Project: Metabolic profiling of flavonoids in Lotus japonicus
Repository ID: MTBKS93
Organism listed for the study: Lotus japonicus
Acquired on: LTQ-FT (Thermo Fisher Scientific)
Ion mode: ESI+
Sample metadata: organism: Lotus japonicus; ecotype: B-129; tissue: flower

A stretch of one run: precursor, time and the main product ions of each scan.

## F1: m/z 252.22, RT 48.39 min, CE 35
| m/z | rel. int. |
|---|---|
| 117.04 | 2 |
| 173.10 | 3 |
| 174.10 | 3 |
| 174.99 | 7 |
| 195.19 | 5 |
| 207.02 | 100 |
| 208.01 | 8 |
| 211.04 | 2 |
| 233.12 | 2 |
| 235.18 | 3 |

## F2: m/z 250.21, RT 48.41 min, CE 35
| m/z | rel. int. |
|---|---|
| 101.09 | 7 |
| 114.92 | 33 |
| 115.92 | 3 |
| 116.98 | 12 |
| 133.08 | 3 |
| 172.95 | 100 |
| 174.02 | 11 |
| 175.03 | 7 |
| 230.92 | 5 |

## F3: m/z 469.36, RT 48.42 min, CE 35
| m/z | rel. int. |
|---|---|
| 235.22 | 100 |
| 379.40 | 26 |
| 423.23 | 25 |
| 425.10 | 23 |
| 426.33 | 27 |
| 427.25 | 27 |
| 433.28 | 29 |
| 450.15 | 30 |
| 451.16 | 60 |
| 452.18 | 39 |

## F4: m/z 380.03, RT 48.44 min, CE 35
| m/z | rel. int. |
|---|---|
| 309.95 | 16 |
| 310.92 | 40 |
| 311.88 | 100 |
| 312.90 | 11 |

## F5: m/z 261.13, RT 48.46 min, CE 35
| m/z | rel. int. |
|---|---|
| 97.99 | 100 |
| 98.97 | 6 |
| 124.15 | 5 |
| 126.13 | 7 |
| 140.17 | 10 |
| 161.97 | 6 |
| 242.14 | 32 |
| 243.23 | 8 |
| 244.25 | 8 |
| 261.18 | 43 |

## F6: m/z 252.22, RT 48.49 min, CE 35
| m/z | rel. int. |
|---|---|
| 114.95 | 3 |
| 116.97 | 3 |
| 173.10 | 6 |
| 174.11 | 3 |
| 175.05 | 8 |
| 195.16 | 5 |
| 207.12 | 100 |
| 208.15 | 10 |
| 233.15 | 3 |
| 235.03 | 3 |

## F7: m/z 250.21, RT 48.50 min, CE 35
| m/z | rel. int. |
|---|---|
| 100.92 | 5 |
| 114.91 | 28 |
| 116.04 | 2 |
| 117.05 | 10 |
| 133.02 | 2 |
| 173.00 | 100 |
| 173.98 | 9 |
| 175.03 | 8 |
| 231.06 | 6 |

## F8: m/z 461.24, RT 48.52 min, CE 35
| m/z | rel. int. |
|---|---|
| 281.18 | 47 |
| 287.13 | 7 |
| 299.07 | 22 |
| 415.20 | 18 |
| 416.27 | 6 |
| 418.86 | 10 |
| 441.42 | 7 |
| 443.05 | 100 |
| 444.84 | 5 |
| 451.27 | 5 |

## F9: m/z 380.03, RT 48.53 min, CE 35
| m/z | rel. int. |
|---|---|
| 309.97 | 22 |
| 310.98 | 44 |
| 311.94 | 100 |
| 312.90 | 15 |

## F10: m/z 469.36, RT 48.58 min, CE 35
| m/z | rel. int. |
|---|---|
| 235.32 | 100 |
| 374.14 | 56 |
| 377.99 | 26 |
| 425.12 | 33 |
| 426.93 | 29 |
| 450.16 | 45 |
| 451.21 | 98 |
| 452.53 | 42 |
| 453.32 | 47 |
| 460.06 | 30 |

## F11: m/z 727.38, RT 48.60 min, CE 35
| m/z | rel. int. |
|---|---|
| 499.26 | 33 |
| 532.83 | 45 |
| 550.35 | 33 |
| 654.99 | 30 |
| 694.21 | 30 |
| 707.49 | 74 |
| 708.32 | 73 |
| 709.15 | 100 |
| 710.27 | 53 |
| 711.33 | 46 |

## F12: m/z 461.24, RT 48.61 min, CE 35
| m/z | rel. int. |
|---|---|
| 213.23 | 4 |
| 281.16 | 53 |
| 287.15 | 6 |
| 299.05 | 54 |
| 415.17 | 15 |
| 416.13 | 5 |
| 425.25 | 6 |
| 441.27 | 4 |
| 442.39 | 12 |
| 443.16 | 100 |

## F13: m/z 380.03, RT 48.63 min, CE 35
| m/z | rel. int. |
|---|---|
| 310.01 | 23 |
| 311.00 | 42 |
| 311.96 | 100 |
| 312.97 | 10 |

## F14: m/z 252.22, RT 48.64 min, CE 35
| m/z | rel. int. |
|---|---|
| 116.09 | 3 |
| 169.46 | 3 |
| 173.05 | 3 |
| 174.02 | 4 |
| 175.05 | 7 |
| 194.96 | 6 |
| 207.05 | 100 |
| 208.10 | 7 |
| 235.08 | 3 |
| 241.87 | 2 |

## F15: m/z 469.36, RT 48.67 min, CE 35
| m/z | rel. int. |
|---|---|
| 235.25 | 38 |
| 378.27 | 37 |
| 423.27 | 30 |
| 432.50 | 25 |
| 435.30 | 50 |
| 450.05 | 36 |
| 451.17 | 41 |
| 452.40 | 24 |
| 453.11 | 100 |
| 459.00 | 26 |

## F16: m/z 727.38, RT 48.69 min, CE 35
| m/z | rel. int. |
|---|---|
| 371.27 | 28 |
| 551.22 | 37 |
| 563.41 | 31 |
| 606.11 | 28 |
| 606.98 | 25 |
| 683.01 | 33 |
| 708.16 | 100 |
| 709.18 | 63 |
| 710.32 | 31 |
| 711.33 | 32 |

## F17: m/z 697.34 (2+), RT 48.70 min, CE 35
| m/z | rel. int. |
|---|---|
| 461.93 | 25 |
| 469.20 | 100 |
| 470.21 | 25 |
| 534.89 | 19 |
| 542.94 | 28 |
| 616.06 | 12 |
| 677.31 | 12 |
| 679.28 | 12 |
| 923.04 | 18 |
| 1068.84 | 14 |

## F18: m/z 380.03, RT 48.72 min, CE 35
| m/z | rel. int. |
|---|---|
| 309.92 | 20 |
| 310.97 | 40 |
| 311.95 | 100 |
| 313.01 | 11 |

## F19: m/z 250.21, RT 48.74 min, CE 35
| m/z | rel. int. |
|---|---|
| 101.04 | 5 |
| 114.96 | 30 |
| 117.02 | 10 |
| 172.99 | 100 |
| 174.00 | 9 |
| 174.97 | 6 |
| 231.05 | 4 |

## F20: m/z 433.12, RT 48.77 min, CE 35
| m/z | rel. int. |
|---|---|
| 287.15 | 100 |
| 288.16 | 15 |

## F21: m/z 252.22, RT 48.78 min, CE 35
| m/z | rel. int. |
|---|---|
| 116.94 | 2 |
| 173.05 | 4 |
| 174.05 | 3 |
| 175.13 | 10 |
| 195.12 | 3 |
| 207.09 | 100 |
| 208.05 | 5 |
| 211.09 | 2 |
| 233.11 | 4 |
| 235.12 | 3 |

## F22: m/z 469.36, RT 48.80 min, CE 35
| m/z | rel. int. |
|---|---|
| 235.23 | 86 |
| 297.12 | 38 |
| 378.41 | 40 |
| 425.00 | 32 |
| 427.05 | 35 |
| 435.18 | 35 |
| 450.11 | 72 |
| 451.17 | 72 |
| 453.08 | 100 |
| 460.13 | 29 |

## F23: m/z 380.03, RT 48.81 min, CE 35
| m/z | rel. int. |
|---|---|
| 309.97 | 17 |
| 311.12 | 57 |
| 311.97 | 100 |
| 313.10 | 14 |

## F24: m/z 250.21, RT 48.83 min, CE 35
| m/z | rel. int. |
|---|---|
| 101.07 | 6 |
| 115.00 | 33 |
| 116.13 | 3 |
| 117.03 | 13 |
| 172.99 | 100 |
| 174.01 | 13 |
| 175.01 | 8 |
| 231.01 | 7 |

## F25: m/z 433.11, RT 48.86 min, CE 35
| m/z | rel. int. |
|---|---|
| 287.06 | 100 |
| 288.08 | 17 |
| 415.14 | 2 |

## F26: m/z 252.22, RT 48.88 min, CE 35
| m/z | rel. int. |
|---|---|
| 173.02 | 5 |
| 174.16 | 3 |
| 175.12 | 9 |
| 207.09 | 100 |
| 208.20 | 7 |
| 231.40 | 2 |
| 234.10 | 2 |
| 235.12 | 3 |

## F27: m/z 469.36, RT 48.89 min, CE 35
| m/z | rel. int. |
|---|---|
| 235.25 | 100 |
| 425.30 | 46 |
| 432.19 | 53 |
| 433.05 | 40 |
| 450.10 | 84 |
| 451.07 | 93 |
| 452.15 | 77 |
| 453.17 | 52 |
| 458.78 | 46 |
| 460.04 | 45 |

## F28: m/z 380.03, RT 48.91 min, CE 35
| m/z | rel. int. |
|---|---|
| 309.98 | 16 |
| 311.01 | 45 |
| 311.96 | 100 |
| 313.07 | 12 |

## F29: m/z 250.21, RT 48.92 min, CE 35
| m/z | rel. int. |
|---|---|
| 101.01 | 5 |
| 114.95 | 30 |
| 116.12 | 3 |
| 117.12 | 10 |
| 172.97 | 100 |
| 174.02 | 11 |
| 175.10 | 8 |
| 231.00 | 5 |

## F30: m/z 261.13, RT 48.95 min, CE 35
| m/z | rel. int. |
|---|---|
| 98.04 | 100 |
| 99.11 | 8 |
| 140.13 | 8 |
| 144.10 | 7 |
| 214.08 | 6 |
| 240.22 | 7 |
| 242.15 | 31 |
| 243.11 | 8 |
| 244.13 | 17 |
| 261.12 | 47 |

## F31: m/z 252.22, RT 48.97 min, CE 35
| m/z | rel. int. |
|---|---|
| 114.97 | 2 |
| 173.05 | 3 |
| 174.09 | 4 |
| 175.13 | 8 |
| 195.03 | 3 |
| 207.08 | 100 |
| 208.14 | 10 |
| 210.19 | 3 |
| 233.14 | 3 |
| 235.05 | 4 |

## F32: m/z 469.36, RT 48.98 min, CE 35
| m/z | rel. int. |
|---|---|
| 203.20 | 43 |
| 220.27 | 35 |
| 235.26 | 93 |
| 423.19 | 35 |
| 431.90 | 34 |
| 432.93 | 62 |
| 450.01 | 100 |
| 451.12 | 92 |
| 452.15 | 44 |
| 459.08 | 56 |

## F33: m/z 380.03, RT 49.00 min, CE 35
| m/z | rel. int. |
|---|---|
| 310.01 | 21 |
| 311.06 | 47 |
| 312.01 | 100 |
| 313.00 | 12 |

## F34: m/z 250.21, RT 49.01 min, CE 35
| m/z | rel. int. |
|---|---|
| 100.98 | 6 |
| 114.94 | 34 |
| 116.03 | 2 |
| 117.01 | 11 |
| 173.01 | 100 |
| 174.08 | 13 |
| 175.06 | 7 |
| 230.95 | 5 |

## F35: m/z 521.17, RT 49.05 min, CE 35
| m/z | rel. int. |
|---|---|
| 297.17 | 28 |
| 315.02 | 15 |
| 339.01 | 31 |
| 381.28 | 19 |
| 466.83 | 22 |
| 485.04 | 100 |
| 501.25 | 11 |
| 502.32 | 12 |
| 503.01 | 69 |
| 504.31 | 8 |

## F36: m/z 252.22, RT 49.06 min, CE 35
| m/z | rel. int. |
|---|---|
| 116.06 | 2 |
| 117.10 | 3 |
| 173.23 | 4 |
| 174.36 | 4 |
| 175.08 | 9 |
| 195.16 | 5 |
| 207.09 | 100 |
| 208.17 | 5 |
| 210.17 | 3 |
| 234.91 | 3 |

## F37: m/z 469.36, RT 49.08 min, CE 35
| m/z | rel. int. |
|---|---|
| 219.11 | 29 |
| 235.26 | 100 |
| 271.11 | 30 |
| 425.17 | 39 |
| 426.66 | 48 |
| 433.03 | 47 |
| 450.10 | 84 |
| 451.12 | 81 |
| 452.19 | 44 |
| 459.06 | 33 |

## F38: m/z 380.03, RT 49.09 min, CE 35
| m/z | rel. int. |
|---|---|
| 309.99 | 16 |
| 311.01 | 42 |
| 311.97 | 100 |
| 313.00 | 10 |

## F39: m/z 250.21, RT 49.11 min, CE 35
| m/z | rel. int. |
|---|---|
| 101.00 | 5 |
| 114.99 | 28 |
| 115.97 | 2 |
| 117.10 | 12 |
| 172.93 | 100 |
| 174.02 | 10 |
| 175.07 | 8 |
| 230.98 | 6 |

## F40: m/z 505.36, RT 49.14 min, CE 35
| m/z | rel. int. |
|---|---|
| 239.12 | 9 |
| 257.10 | 35 |
| 271.23 | 30 |
| 416.32 | 100 |
| 417.25 | 17 |
| 459.04 | 10 |
| 461.22 | 15 |
| 463.12 | 41 |
| 486.14 | 14 |
| 487.09 | 8 |

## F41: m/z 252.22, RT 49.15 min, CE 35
| m/z | rel. int. |
|---|---|
| 114.94 | 3 |
| 172.96 | 5 |
| 174.26 | 4 |
| 175.13 | 6 |
| 195.11 | 4 |
| 207.09 | 100 |
| 208.03 | 6 |
| 209.96 | 2 |
| 233.07 | 3 |
| 235.17 | 2 |

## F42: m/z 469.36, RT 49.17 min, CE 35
| m/z | rel. int. |
|---|---|
| 202.27 | 22 |
| 235.18 | 85 |
| 379.83 | 35 |
| 425.10 | 21 |
| 431.97 | 36 |
| 433.15 | 34 |
| 450.06 | 69 |
| 451.20 | 100 |
| 452.17 | 57 |
| 460.06 | 30 |

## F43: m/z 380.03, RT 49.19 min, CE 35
| m/z | rel. int. |
|---|---|
| 309.93 | 19 |
| 310.92 | 40 |
| 311.93 | 100 |
| 312.89 | 13 |

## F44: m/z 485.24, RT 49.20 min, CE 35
| m/z | rel. int. |
|---|---|
| 201.17 | 23 |
| 219.13 | 34 |
| 237.15 | 43 |
| 441.17 | 15 |
| 442.97 | 88 |
| 443.92 | 100 |
| 449.25 | 20 |
| 460.49 | 15 |
| 461.55 | 14 |
| 467.11 | 34 |

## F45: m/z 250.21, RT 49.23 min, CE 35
| m/z | rel. int. |
|---|---|
| 101.07 | 5 |
| 114.95 | 29 |
| 115.95 | 3 |
| 117.07 | 12 |
| 173.05 | 100 |
| 174.10 | 8 |
| 175.00 | 7 |
| 230.97 | 5 |

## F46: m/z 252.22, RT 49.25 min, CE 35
| m/z | rel. int. |
|---|---|
| 114.99 | 2 |
| 117.10 | 2 |
| 173.07 | 4 |
| 174.00 | 2 |
| 175.07 | 9 |
| 207.04 | 100 |
| 208.01 | 8 |
| 232.97 | 3 |
| 235.16 | 4 |

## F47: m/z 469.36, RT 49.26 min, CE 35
| m/z | rel. int. |
|---|---|
| 201.19 | 23 |
| 202.18 | 48 |
| 219.16 | 33 |
| 220.15 | 49 |
| 235.24 | 71 |
| 423.19 | 31 |
| 432.08 | 57 |
| 450.10 | 100 |
| 451.12 | 87 |
| 452.10 | 85 |

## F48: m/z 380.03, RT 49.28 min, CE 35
| m/z | rel. int. |
|---|---|
| 309.95 | 25 |
| 310.95 | 42 |
| 311.96 | 100 |
| 312.99 | 10 |

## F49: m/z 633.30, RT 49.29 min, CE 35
| m/z | rel. int. |
|---|---|
| 287.21 | 2 |
| 460.20 | 9 |
| 461.31 | 3 |
| 478.16 | 5 |
| 479.16 | 2 |
| 510.18 | 69 |
| 511.19 | 20 |
| 589.31 | 5 |
| 601.14 | 100 |
| 602.20 | 34 |

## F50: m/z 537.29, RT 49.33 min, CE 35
| m/z | rel. int. |
|---|---|
| 253.19 | 6 |
| 271.21 | 24 |
| 289.07 | 50 |
| 465.07 | 8 |
| 483.18 | 22 |
| 485.05 | 10 |
| 500.35 | 11 |
| 500.98 | 53 |
| 518.91 | 100 |
| 520.83 | 6 |

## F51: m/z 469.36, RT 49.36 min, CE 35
| m/z | rel. int. |
|---|---|
| 220.15 | 14 |
| 235.28 | 42 |
| 303.11 | 23 |
| 413.16 | 13 |
| 430.21 | 12 |
| 433.32 | 11 |
| 450.11 | 26 |
| 451.08 | 31 |
| 452.26 | 100 |
| 458.92 | 13 |

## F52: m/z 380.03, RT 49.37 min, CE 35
| m/z | rel. int. |
|---|---|
| 309.96 | 23 |
| 310.98 | 43 |
| 311.97 | 100 |
| 313.05 | 13 |

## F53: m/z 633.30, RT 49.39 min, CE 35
| m/z | rel. int. |
|---|---|
| 460.23 | 9 |
| 461.26 | 3 |
| 478.04 | 6 |
| 510.17 | 72 |
| 511.18 | 16 |
| 601.17 | 100 |
| 602.15 | 32 |

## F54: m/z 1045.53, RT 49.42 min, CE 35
| m/z | rel. int. |
|---|---|
| 421.28 | 38 |
| 439.22 | 66 |
| 525.28 | 37 |
| 543.05 | 32 |
| 597.24 | 100 |
| 718.80 | 63 |
| 883.28 | 30 |
| 895.04 | 49 |
| 899.04 | 67 |
| 1026.43 | 36 |

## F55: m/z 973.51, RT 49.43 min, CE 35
| m/z | rel. int. |
|---|---|
| 435.36 | 13 |
| 453.28 | 43 |
| 471.25 | 49 |
| 611.37 | 13 |
| 629.10 | 46 |
| 635.10 | 20 |
| 646.86 | 54 |
| 665.02 | 11 |
| 810.68 | 7 |
| 826.94 | 100 |

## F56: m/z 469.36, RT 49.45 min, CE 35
| m/z | rel. int. |
|---|---|
| 221.10 | 31 |
| 235.18 | 57 |
| 305.30 | 25 |
| 378.00 | 32 |
| 425.30 | 32 |
| 432.90 | 29 |
| 450.10 | 39 |
| 451.08 | 100 |
| 452.14 | 41 |
| 459.31 | 29 |

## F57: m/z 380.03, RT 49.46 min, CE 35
| m/z | rel. int. |
|---|---|
| 309.92 | 20 |
| 310.91 | 42 |
| 311.94 | 100 |
| 313.02 | 12 |

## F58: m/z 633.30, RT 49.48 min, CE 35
| m/z | rel. int. |
|---|---|
| 460.21 | 8 |
| 461.26 | 2 |
| 478.13 | 3 |
| 510.14 | 40 |
| 511.14 | 12 |
| 601.17 | 100 |
| 602.19 | 30 |

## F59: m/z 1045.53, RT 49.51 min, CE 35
| m/z | rel. int. |
|---|---|
| 421.36 | 41 |
| 439.31 | 67 |
| 525.07 | 33 |
| 543.23 | 23 |
| 597.22 | 95 |
| 701.13 | 17 |
| 706.83 | 18 |
| 718.30 | 22 |
| 719.04 | 60 |
| 899.11 | 100 |

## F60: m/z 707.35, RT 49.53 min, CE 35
| m/z | rel. int. |
|---|---|
| 247.22 | 24 |
| 265.07 | 67 |
| 283.01 | 69 |
| 406.87 | 26 |
| 424.76 | 100 |
| 477.15 | 14 |
| 495.12 | 24 |
| 513.14 | 34 |
| 530.95 | 39 |
| 688.95 | 41 |

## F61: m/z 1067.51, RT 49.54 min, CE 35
| m/z | rel. int. |
|---|---|
| 331.21 | 4 |
| 415.27 | 2 |
| 445.14 | 4 |
| 489.17 | 3 |
| 507.14 | 23 |
| 508.15 | 3 |
| 877.34 | 2 |
| 963.53 | 2 |
| 1023.46 | 100 |
| 1024.47 | 46 |

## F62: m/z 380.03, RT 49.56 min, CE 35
| m/z | rel. int. |
|---|---|
| 309.98 | 14 |
| 310.96 | 40 |
| 311.95 | 100 |
| 313.01 | 10 |

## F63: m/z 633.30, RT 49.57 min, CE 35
| m/z | rel. int. |
|---|---|
| 460.20 | 5 |
| 461.24 | 3 |
| 478.04 | 4 |
| 510.11 | 35 |
| 511.14 | 8 |
| 601.16 | 100 |
| 602.26 | 32 |

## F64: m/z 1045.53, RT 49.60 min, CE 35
| m/z | rel. int. |
|---|---|
| 421.33 | 26 |
| 439.23 | 42 |
| 525.13 | 26 |
| 543.06 | 23 |
| 597.22 | 61 |
| 701.11 | 11 |
| 706.91 | 11 |
| 718.92 | 36 |
| 736.69 | 12 |
| 898.96 | 100 |

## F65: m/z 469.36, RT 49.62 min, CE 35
| m/z | rel. int. |
|---|---|
| 337.36 | 34 |
| 378.24 | 59 |
| 421.57 | 43 |
| 427.35 | 63 |
| 450.09 | 100 |
| 451.30 | 94 |
| 452.29 | 52 |
| 454.80 | 37 |
| 459.24 | 76 |
| 460.29 | 42 |

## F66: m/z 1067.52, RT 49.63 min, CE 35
| m/z | rel. int. |
|---|---|
| 445.10 | 4 |
| 489.05 | 2 |
| 507.07 | 14 |
| 508.18 | 3 |
| 1023.48 | 100 |
| 1024.46 | 52 |
| 1025.29 | 2 |
| 1048.82 | 3 |

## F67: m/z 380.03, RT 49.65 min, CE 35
| m/z | rel. int. |
|---|---|
| 310.03 | 17 |
| 311.00 | 42 |
| 311.96 | 100 |
| 313.00 | 12 |

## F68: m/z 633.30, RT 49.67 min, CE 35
| m/z | rel. int. |
|---|---|
| 460.22 | 6 |
| 478.14 | 3 |
| 510.12 | 44 |
| 511.16 | 11 |
| 601.20 | 100 |
| 602.16 | 36 |

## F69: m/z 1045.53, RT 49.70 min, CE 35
| m/z | rel. int. |
|---|---|
| 421.30 | 28 |
| 439.30 | 39 |
| 525.09 | 20 |
| 543.19 | 18 |
| 579.34 | 11 |
| 597.29 | 56 |
| 707.03 | 13 |
| 719.04 | 27 |
| 898.50 | 11 |
| 899.15 | 100 |

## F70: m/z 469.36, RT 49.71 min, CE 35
| m/z | rel. int. |
|---|---|
| 203.23 | 59 |
| 235.20 | 100 |
| 388.79 | 49 |
| 423.02 | 51 |
| 427.15 | 40 |
| 433.29 | 35 |
| 450.02 | 52 |
| 451.10 | 94 |
| 452.08 | 61 |
| 460.04 | 39 |

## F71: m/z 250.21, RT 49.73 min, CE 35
| m/z | rel. int. |
|---|---|
| 101.07 | 6 |
| 114.97 | 31 |
| 116.30 | 4 |
| 117.07 | 11 |
| 172.96 | 100 |
| 174.05 | 10 |
| 175.01 | 8 |
| 231.03 | 6 |

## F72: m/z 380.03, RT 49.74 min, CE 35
| m/z | rel. int. |
|---|---|
| 309.97 | 17 |
| 310.96 | 42 |
| 311.91 | 100 |
| 313.01 | 14 |

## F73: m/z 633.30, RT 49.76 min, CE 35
| m/z | rel. int. |
|---|---|
| 460.23 | 3 |
| 478.14 | 2 |
| 510.17 | 19 |
| 511.28 | 5 |
| 601.20 | 100 |
| 602.16 | 35 |

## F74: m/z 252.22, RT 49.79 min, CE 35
| m/z | rel. int. |
|---|---|
| 173.16 | 5 |
| 174.27 | 5 |
| 175.16 | 10 |
| 195.27 | 4 |
| 196.97 | 3 |
| 207.10 | 100 |
| 208.17 | 7 |
| 233.08 | 3 |
| 235.18 | 3 |

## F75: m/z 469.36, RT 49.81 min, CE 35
| m/z | rel. int. |
|---|---|
| 235.22 | 100 |
| 421.34 | 24 |
| 423.39 | 21 |
| 427.28 | 44 |
| 428.97 | 20 |
| 450.01 | 24 |
| 451.11 | 90 |
| 452.07 | 24 |
| 452.95 | 22 |
| 459.09 | 28 |

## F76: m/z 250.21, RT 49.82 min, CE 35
| m/z | rel. int. |
|---|---|
| 101.02 | 4 |
| 114.97 | 28 |
| 117.01 | 10 |
| 172.97 | 100 |
| 174.00 | 10 |
| 175.13 | 7 |
| 230.94 | 7 |

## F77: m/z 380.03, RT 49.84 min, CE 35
| m/z | rel. int. |
|---|---|
| 310.00 | 19 |
| 311.01 | 43 |
| 311.97 | 100 |
| 312.95 | 13 |

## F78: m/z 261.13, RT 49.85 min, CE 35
| m/z | rel. int. |
|---|---|
| 98.06 | 100 |
| 99.18 | 9 |
| 126.14 | 7 |
| 140.18 | 13 |
| 144.09 | 7 |
| 239.84 | 7 |
| 242.07 | 32 |
| 243.07 | 7 |
| 244.11 | 12 |
| 261.27 | 41 |

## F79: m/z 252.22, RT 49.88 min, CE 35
| m/z | rel. int. |
|---|---|
| 172.98 | 5 |
| 174.07 | 4 |
| 175.13 | 8 |
| 195.09 | 2 |
| 207.08 | 100 |
| 208.18 | 8 |
| 232.97 | 3 |

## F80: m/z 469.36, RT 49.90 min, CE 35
| m/z | rel. int. |
|---|---|
| 203.05 | 21 |
| 220.03 | 25 |
| 235.24 | 83 |
| 368.53 | 23 |
| 427.07 | 39 |
| 432.85 | 50 |
| 450.14 | 49 |
| 451.09 | 100 |
| 452.13 | 29 |
| 458.78 | 20 |

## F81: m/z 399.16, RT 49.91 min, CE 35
| m/z | rel. int. |
|---|---|
| 243.07 | 22 |
| 244.08 | 2 |
| 287.06 | 100 |
| 288.16 | 10 |
| 289.10 | 4 |
| 313.27 | 4 |
| 355.19 | 67 |
| 356.21 | 12 |

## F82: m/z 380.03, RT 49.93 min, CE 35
| m/z | rel. int. |
|---|---|
| 310.02 | 20 |
| 311.03 | 44 |
| 311.99 | 100 |
| 313.08 | 13 |

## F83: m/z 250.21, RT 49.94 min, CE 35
| m/z | rel. int. |
|---|---|
| 101.03 | 6 |
| 114.97 | 29 |
| 116.05 | 2 |
| 117.03 | 11 |
| 172.99 | 100 |
| 173.93 | 11 |
| 174.91 | 7 |
| 231.05 | 5 |

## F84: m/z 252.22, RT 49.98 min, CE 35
| m/z | rel. int. |
|---|---|
| 117.09 | 3 |
| 173.02 | 4 |
| 174.06 | 4 |
| 175.08 | 8 |
| 195.21 | 2 |
| 207.02 | 100 |
| 208.07 | 4 |
| 209.94 | 3 |
| 233.08 | 2 |
| 235.12 | 2 |

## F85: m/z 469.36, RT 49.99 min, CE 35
| m/z | rel. int. |
|---|---|
| 203.18 | 26 |
| 221.11 | 38 |
| 235.16 | 81 |
| 311.17 | 21 |
| 425.23 | 34 |
| 432.11 | 27 |
| 433.21 | 36 |
| 450.22 | 41 |
| 451.16 | 100 |
| 452.25 | 22 |

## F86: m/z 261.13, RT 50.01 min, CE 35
| m/z | rel. int. |
|---|---|
| 98.05 | 100 |
| 99.06 | 7 |
| 118.12 | 4 |
| 126.08 | 4 |
| 140.12 | 8 |
| 144.04 | 7 |
| 242.10 | 34 |
| 243.11 | 11 |
| 244.13 | 10 |
| 261.15 | 47 |

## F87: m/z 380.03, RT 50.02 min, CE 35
| m/z | rel. int. |
|---|---|
| 309.99 | 19 |
| 310.96 | 40 |
| 311.92 | 100 |
| 312.99 | 12 |

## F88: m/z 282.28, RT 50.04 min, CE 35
| m/z | rel. int. |
|---|---|
| 133.12 | 13 |
| 135.17 | 9 |
| 149.22 | 9 |
| 163.11 | 12 |
| 177.21 | 11 |
| 247.22 | 91 |
| 248.26 | 20 |
| 264.33 | 8 |
| 265.23 | 100 |
| 266.27 | 15 |

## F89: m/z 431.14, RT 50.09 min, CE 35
| m/z | rel. int. |
|---|---|
| 269.14 | 100 |
| 270.05 | 2 |

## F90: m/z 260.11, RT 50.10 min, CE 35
| m/z | rel. int. |
|---|---|
| 98.07 | 100 |
| 99.04 | 6 |
| 122.08 | 2 |
| 140.09 | 6 |
| 217.96 | 2 |
| 242.09 | 35 |
| 243.03 | 5 |

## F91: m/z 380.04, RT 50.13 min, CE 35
| m/z | rel. int. |
|---|---|
| 309.45 | 4 |
| 310.06 | 100 |
| 311.01 | 18 |
| 311.94 | 27 |

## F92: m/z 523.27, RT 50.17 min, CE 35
| m/z | rel. int. |
|---|---|
| 423.57 | 34 |
| 480.88 | 55 |
| 481.87 | 64 |
| 482.87 | 100 |
| 499.49 | 55 |
| 501.46 | 30 |
| 503.48 | 34 |
| 504.40 | 49 |
| 505.27 | 35 |
| 507.07 | 95 |

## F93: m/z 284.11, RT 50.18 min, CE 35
| m/z | rel. int. |
|---|---|
| 133.15 | 18 |
| 163.21 | 11 |
| 177.11 | 20 |
| 185.19 | 16 |
| 242.01 | 18 |
| 247.28 | 83 |
| 248.40 | 32 |
| 257.07 | 86 |
| 265.18 | 100 |
| 266.25 | 35 |

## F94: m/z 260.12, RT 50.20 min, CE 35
| m/z | rel. int. |
|---|---|
| 98.04 | 100 |
| 99.01 | 7 |
| 140.05 | 6 |
| 218.00 | 2 |
| 242.15 | 44 |
| 243.30 | 5 |

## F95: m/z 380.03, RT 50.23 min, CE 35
| m/z | rel. int. |
|---|---|
| 309.95 | 40 |
| 311.11 | 55 |
| 311.98 | 100 |
| 313.05 | 14 |

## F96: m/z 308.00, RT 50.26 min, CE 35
| m/z | rel. int. |
|---|---|
| 175.02 | 12 |
| 177.14 | 11 |
| 201.93 | 29 |
| 209.13 | 11 |
| 244.09 | 89 |
| 245.05 | 28 |
| 265.90 | 71 |
| 266.91 | 10 |
| 279.96 | 100 |
| 281.07 | 14 |

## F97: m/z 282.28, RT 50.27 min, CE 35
| m/z | rel. int. |
|---|---|
| 89.01 | 17 |
| 132.91 | 19 |
| 177.10 | 14 |
| 239.96 | 23 |
| 241.09 | 18 |
| 242.05 | 27 |
| 247.23 | 82 |
| 257.24 | 16 |
| 265.17 | 100 |
| 266.29 | 21 |

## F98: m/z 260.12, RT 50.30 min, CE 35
| m/z | rel. int. |
|---|---|
| 98.02 | 100 |
| 99.04 | 8 |
| 140.05 | 4 |
| 218.08 | 2 |
| 242.11 | 45 |
| 243.15 | 6 |

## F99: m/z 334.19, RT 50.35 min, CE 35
| m/z | rel. int. |
|---|---|
| 163.02 | 6 |
| 172.01 | 29 |
| 234.33 | 6 |
| 235.00 | 100 |
| 261.05 | 5 |
| 261.93 | 35 |
| 287.20 | 21 |
| 288.10 | 8 |
| 291.82 | 11 |
| 292.96 | 6 |

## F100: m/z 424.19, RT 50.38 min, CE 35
| m/z | rel. int. |
|---|---|
| 244.14 | 2 |
| 262.16 | 100 |
| 263.18 | 12 |
